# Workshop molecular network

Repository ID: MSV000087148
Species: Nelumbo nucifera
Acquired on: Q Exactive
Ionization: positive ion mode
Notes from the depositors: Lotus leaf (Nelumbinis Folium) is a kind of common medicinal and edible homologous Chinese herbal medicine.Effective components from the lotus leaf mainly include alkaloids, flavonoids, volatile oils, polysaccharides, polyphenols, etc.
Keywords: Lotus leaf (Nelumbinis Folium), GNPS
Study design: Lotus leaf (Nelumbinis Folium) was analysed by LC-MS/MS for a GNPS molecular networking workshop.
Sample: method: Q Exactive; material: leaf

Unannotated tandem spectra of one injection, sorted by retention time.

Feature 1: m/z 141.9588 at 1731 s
{"mz": [120.0236, 118.9675, 116.9720, 113.9637, 102.0132, 101.9501, 100.0246, 97.0079, 88.0235, 84.9601, 82.0142, 79.0183, 78.9975, 72.9377, 70.0131, 60.9871, 60.9583, 56.9655, 56.9429],
 "intensity": [100, 5, 6, 4, 17, 4, 4, 7, 26, 8, 3, 66, 9, 2, 23, 7, 3, 8, 2]}

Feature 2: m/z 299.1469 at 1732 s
{"mz": [297.1678, 273.0383, 268.1315, 267.1281, 266.1253, 265.1225, 252.1068, 251.1038, 250.0985, 245.0441, 238.0970, 237.0892, 236.1092, 236.0809, 235.1068, 234.1016, 220.0839, 219.0802, 191.0849],
 "intensity": [8, 3, 3, 25, 100, 8, 15, 64, 6, 2, 7, 10, 3, 4, 14, 3, 8, 32, 5]}

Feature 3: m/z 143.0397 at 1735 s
{"mz": [122.0194, 121.9662, 121.0273, 120.0236, 118.9675, 113.9637, 102.9705, 102.0133, 101.9501, 97.0079, 88.0235, 84.9601, 79.0183, 78.9975, 70.0131, 60.9871, 60.9583, 56.9655],
 "intensity": [4, 8, 3, 100, 4, 3, 2, 19, 5, 8, 20, 45, 51, 9, 17, 8, 4, 6]}

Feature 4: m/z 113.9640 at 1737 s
{"mz": [113.9638, 100.0246, 98.0075, 96.0810, 91.9999, 91.0015, 90.9481, 90.0013, 89.0023, 82.0141, 81.9963, 80.0348, 79.0547, 73.9381, 72.9377, 72.0284, 71.9524, 71.9409, 71.0297, 70.9810, 70.9585, 69.0704, 62.0244, 56.9655, 55.9351],
 "intensity": [11, 2, 3, 2, 10, 15, 13, 2, 6, 2, 4, 10, 2, 3, 100, 8, 2, 3, 63, 6, 4, 5, 5, 11, 5]}

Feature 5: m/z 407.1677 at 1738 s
{"mz": [407.1665, 405.2080, 375.1969, 361.0213, 257.0445, 222.0765, 211.1701, 211.0964, 193.0866, 156.0765, 145.8339, 137.0616, 89.0601, 87.0445, 86.0970, 85.0291, 72.0809, 67.0549],
 "intensity": [100, 7, 8, 15, 10, 6, 5, 7, 7, 5, 5, 5, 9, 7, 7, 6, 5, 5]}

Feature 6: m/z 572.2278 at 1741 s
{"mz": [421.1809, 420.1802, 404.1565, 404.1064, 403.1530, 391.1517, 389.1345, 388.1296, 374.3396, 370.1160, 165.0547, 147.0437, 123.0441, 86.0969],
 "intensity": [3, 11, 30, 3, 100, 4, 6, 14, 2, 3, 5, 6, 9, 3]}

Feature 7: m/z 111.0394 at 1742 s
{"mz": [109.1014, 98.0075, 97.0098, 96.0096, 94.0122, 90.9480, 89.0023, 88.0235, 88.0046, 87.0044, 79.0184, 77.9992, 72.9376, 70.9810, 70.9584, 70.9423, 70.0132, 69.0705, 67.0548, 56.9655, 55.0550],
 "intensity": [4, 3, 5, 10, 2, 2, 7, 5, 16, 100, 10, 19, 5, 6, 5, 3, 3, 4, 5, 11, 2]}

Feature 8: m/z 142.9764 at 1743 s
{"mz": [121.9661, 121.0272, 120.0236, 118.9675, 113.9637, 102.9705, 102.0132, 101.9501, 100.0246, 97.0079, 88.0235, 84.9601, 79.0183, 78.9975, 70.0131, 60.9871, 60.9583, 56.9655],
 "intensity": [5, 2, 100, 4, 3, 2, 17, 4, 2, 9, 16, 41, 45, 9, 14, 8, 3, 5]}

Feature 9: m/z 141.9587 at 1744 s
{"mz": [120.0236, 118.9674, 116.9721, 113.9637, 102.0132, 101.9501, 100.0246, 97.0079, 88.0235, 84.9601, 82.0142, 79.0183, 78.9975, 72.9376, 70.0131, 60.9871, 60.9583, 56.9655],
 "intensity": [100, 5, 5, 4, 19, 5, 3, 7, 19, 8, 3, 51, 9, 2, 16, 6, 3, 7]}

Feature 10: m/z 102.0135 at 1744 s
{"mz": [88.0235, 79.0183, 70.0131, 60.0450, 58.0658, 56.9655],
 "intensity": [19, 55, 21, 5, 2, 100]}

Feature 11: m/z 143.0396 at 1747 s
{"mz": [128.9507, 122.0195, 121.9661, 121.0273, 120.0236, 118.9675, 113.9637, 102.0133, 101.9502, 97.0079, 88.0235, 84.9601, 79.0183, 78.9975, 72.9377, 70.0131, 60.9871, 60.9584, 56.9655],
 "intensity": [2, 4, 8, 3, 100, 4, 3, 20, 4, 7, 19, 47, 48, 10, 2, 16, 8, 4, 6]}

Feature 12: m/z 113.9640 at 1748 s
{"mz": [113.9638, 100.0248, 98.0075, 97.0652, 92.0000, 91.0015, 90.9481, 89.0024, 82.9949, 81.9964, 80.0349, 79.0549, 79.0183, 72.9377, 72.0284, 71.9524, 71.9409, 71.0297, 70.9811, 70.9585, 70.9423, 69.0705, 62.0244, 56.9655, 55.9351, 55.0550],
 "intensity": [11, 2, 3, 2, 11, 13, 12, 6, 3, 4, 12, 2, 2, 100, 8, 3, 4, 66, 6, 4, 2, 5, 6, 12, 6, 3]}
